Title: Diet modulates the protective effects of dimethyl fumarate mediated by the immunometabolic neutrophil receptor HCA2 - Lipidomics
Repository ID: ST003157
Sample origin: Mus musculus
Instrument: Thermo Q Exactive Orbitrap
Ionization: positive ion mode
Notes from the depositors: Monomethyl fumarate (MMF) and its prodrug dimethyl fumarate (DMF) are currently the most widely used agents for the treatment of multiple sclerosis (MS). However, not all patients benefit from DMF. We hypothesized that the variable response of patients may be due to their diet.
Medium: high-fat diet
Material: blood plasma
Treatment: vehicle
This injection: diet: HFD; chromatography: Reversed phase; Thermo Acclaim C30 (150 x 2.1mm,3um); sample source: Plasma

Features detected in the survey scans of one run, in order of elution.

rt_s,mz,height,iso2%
349,881.073,5.6e5,-
349,910.596,5.4e5,-
349,856.574,5.2e5,-
349,942.620,5.0e5,-
349,309.278,4.6e5,-
349,1001.322,4.3e5,-
349,1125.398,4.1e5,-
349,1184.099,4.0e5,-
349,597.449,4.0e5,-
349,1095.711,3.6e5,-
349,963.630,3.3e5,-
349,860.069,3.2e5,-
349,1228.125,3.1e5,-
349,826.544,3.1e5,-
349,965.622,3.0e5,-
349,869.815,3.0e5,-
349,1243.136,2.9e5,-
349,900.094,2.9e5,-
349,1197.768,2.8e5,-
349,886.563,2.7e5,-
349,932.859,2.6e5,-
349,1139.066,2.6e5,-
349,911.101,2.4e5,-
349,977.974,2.4e5,-
349,1110.050,2.2e5,-
349,862.564,2.1e5,-
349,978.309,2.1e5,-
349,1066.026,2.0e5,-
352,697.658,6.9e6,-
352,321.315,4.6e6,-
352,855.566,8.6e5,-
352,628.431,7.8e5,-
352,866.319,7.4e5,-
352,927.944,6.6e5,-
352,789.776,6.4e5,-
352,877.326,6.4e5,-
352,1344.762,6.2e5,-
352,1060.695,5.9e5,-
352,695.510,5.8e5,-
352,913.600,5.7e5,-
352,844.056,4.9e5,-
352,389.973,4.8e5,-
352,957.295,4.7e5,-
352,1037.008,4.3e5,-
352,1096.383,3.9e5,-
352,892.331,3.6e5,-
352,904.597,3.6e5,-
352,882.082,3.5e5,-
352,848.054,3.5e5,-
352,807.031,3.4e5,-
352,1090.045,3.3e5,-
352,921.352,3.0e5,-
352,1067.366,2.9e5,-
352,897.568,2.8e5,-
352,840.050,2.6e5,-
352,1198.102,2.6e5,-
352,1198.437,2.3e5,-
352,733.990,2.3e5,-
352,837.047,2.0e5,-
355,606.449,3.9e6,9
355,673.528,1.9e6,-
355,855.313,8.1e5,-
355,1168.752,3.7e5,-
355,1169.086,3.1e5,-
355,910.849,3.1e5,-
355,1105.390,2.8e5,-
355,772.549,2.7e5,-
355,859.311,2.6e5,-
355,1051.351,2.2e5,-
355,1124.390,2.1e5,-
356,833.300,1.2e6,-
356,844.307,1.1e6,-
356,1046.688,1.0e6,-
356,778.267,9.6e5,-
356,844.558,8.3e5,-
356,1046.019,7.6e5,-
356,789.023,7.6e5,-
356,665.497,7.2e5,-
356,822.042,7.0e5,-
356,800.029,6.9e5,-
356,833.049,6.2e5,-
356,1105.054,4.2e5,-
356,893.588,3.7e5,-
356,921.601,3.5e5,-
356,888.082,3.5e5,-
356,1008.332,3.5e5,-
356,1075.370,3.3e5,-
356,1125.061,3.2e5,-
356,1067.032,3.1e5,-
356,827.048,3.0e5,-
356,1080.700,3.0e5,-
356,898.592,2.8e5,-
356,1096.718,2.8e5,-
356,1120.062,2.7e5,-
356,1119.729,2.7e5,-
356,818.038,2.7e5,-
356,1077.717,2.7e5,-
356,883.918,2.4e5,-
356,848.810,2.4e5,-
356,826.797,2.3e5,-
356,1106.733,2.3e5,-
356,818.288,2.2e5,-
356,1007.325,2.2e5,-
356,807.282,2.1e5,-
356,840.300,1.9e5,-
359,602.415,1.9e6,-
359,800.280,1.0e6,-
359,811.287,9.6e5,-
359,789.274,9.1e5,-
359,822.294,8.6e5,-
359,811.036,7.5e5,-
359,823.048,6.3e5,-
359,833.803,5.8e5,-
359,1066.696,3.8e5,-
359,913.269,3.7e5,-
359,1037.682,3.4e5,-
359,1096.046,3.3e5,-
359,1023.342,2.8e5,-
359,1081.036,2.8e5,-
359,869.576,2.5e5,-
359,1038.017,2.2e5,-
359,815.538,2.1e5,-
359,859.059,2.0e5,-
361,778.016,4.8e5,-
361,767.009,4.4e5,-
361,1023.007,3.1e5,-
361,1008.666,2.9e5,-
361,726.507,2.6e5,-
361,1082.042,2.3e5,-
364,822.564,1.2e6,-
364,1046.354,1.0e6,28
364,789.525,8.7e5,-
364,632.465,4.9e5,-
364,1052.692,2.7e5,-
366,1031.343,7.9e5,-
366,767.261,6.8e5,-
366,1047.695,5.5e5,-
366,1048.032,4.2e5,-
366,1037.346,2.8e5,-
366,993.321,2.8e5,-
366,744.997,2.2e5,-
368,756.255,4.9e5,-
368,779.022,3.9e5,-
368,756.003,3.2e5,-
368,979.317,3.0e5,-
369,1002.328,1.8e6,-
369,780.555,1.5e6,-
369,1016.668,1.1e6,-
369,820.549,4.9e5,-
369,778.769,4.5e5,-
369,475.297,2.9e5,-
369,734.241,2.8e5,-
369,993.992,2.5e5,-
369,790.785,2.0e5,-
369,964.976,1.9e5,-
372,987.318,1.2e6,-
372,768.016,3.1e5,-
372,934.621,2.6e5,-
372,979.650,2.2e5,-
373,702.508,1.5e6,10
373,1018.009,7.7e5,-
373,745.248,4.3e5,-
373,1007.996,2.9e5,-
373,963.972,2.8e5,-
373,468.383,2.1e5,-
374,972.643,1.3e6,-
374,957.968,1.2e6,-
374,1001.993,1.2e6,-
374,958.972,9.6e5,-
374,993.657,4.2e5,-
374,745.499,3.7e5,-
374,978.646,3.3e5,-
374,964.642,3.1e5,-
374,699.544,2.5e5,-
374,734.493,2.3e5,-
374,842.592,2.1e5,-
377,943.962,1.5e6,-
377,988.322,1.0e6,-
377,661.528,9.0e5,-
377,806.573,4.5e5,-
377,606.477,3.0e5,-
377,683.510,2.3e5,-
379,774.565,1.1e6,28
379,752.524,8.1e5,-
379,796.551,5.7e5,-
380,594.450,4.4e5,-
380,776.865,2.1e5,-
382,958.637,1.7e6,12
382,959.309,8.4e5,-
382,725.560,7.8e5,-
382,428.389,3.4e5,-
382,446.399,2.6e5,-
384,943.293,1.1e6,-
384,913.942,8.2e5,-
384,944.297,8.2e5,-
384,934.958,3.2e5,-
384,935.292,2.5e5,-
384,975.326,1.9e5,-
385,928.617,1.1e6,-
385,686.183,5.8e5,46
